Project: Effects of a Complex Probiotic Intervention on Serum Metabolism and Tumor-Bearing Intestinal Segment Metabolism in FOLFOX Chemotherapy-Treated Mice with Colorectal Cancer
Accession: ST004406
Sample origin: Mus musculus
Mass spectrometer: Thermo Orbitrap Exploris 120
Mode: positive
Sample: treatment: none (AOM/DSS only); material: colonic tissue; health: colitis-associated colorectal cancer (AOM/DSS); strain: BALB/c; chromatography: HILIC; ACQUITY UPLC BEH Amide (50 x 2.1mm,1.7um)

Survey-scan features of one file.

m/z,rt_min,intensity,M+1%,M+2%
282.279,0.28,1.8e6,-,-
256.263,0.28,1.8e6,-,-
308.243,0.28,1.6e6,-,-
355.284,0.28,1.5e6,-,-
363.311,0.28,1.5e6,-,-
414.321,0.28,1.5e6,-,-
376.318,0.28,1.1e6,-,-
401.267,0.28,7.9e5,-,-
394.353,0.28,7.3e5,-,-
488.301,0.29,2.1e6,-,-
351.253,0.29,1.8e6,-,-
354.285,0.29,1.7e6,-,-
310.258,0.29,1.7e6,-,-
280.211,0.29,1.7e6,-,-
361.273,0.29,1.3e6,-,-
350.305,0.29,1.3e6,-,-
324.237,0.29,1.2e6,-,-
482.404,0.29,1.0e6,-,-
367.247,0.29,1.0e6,-,-
277.157,0.30,2.4e6,-,-
435.394,0.30,2.0e6,-,-
444.384,0.30,1.9e6,-,-
384.296,0.30,1.8e6,-,-
816.574,0.30,1.7e6,-,-
775.548,0.30,1.6e6,-,-
584.473,0.30,1.5e6,-,-
207.159,0.30,8.2e5,-,-
310.222,0.30,8.1e5,-,-
300.289,0.31,2.1e6,-,-
250.178,0.31,2.0e6,-,-
348.290,0.31,1.7e6,-,-
600.469,0.31,1.6e6,-,-
214.180,0.31,1.5e6,-,-
120.080,0.31,1.5e6,-,-
193.158,0.31,1.4e6,-,-
517.347,0.31,1.4e6,-,-
175.148,0.31,1.3e6,-,-
797.530,0.31,1.3e6,50,-
396.295,0.31,1.2e6,-,-
211.169,0.31,1.2e6,-,-
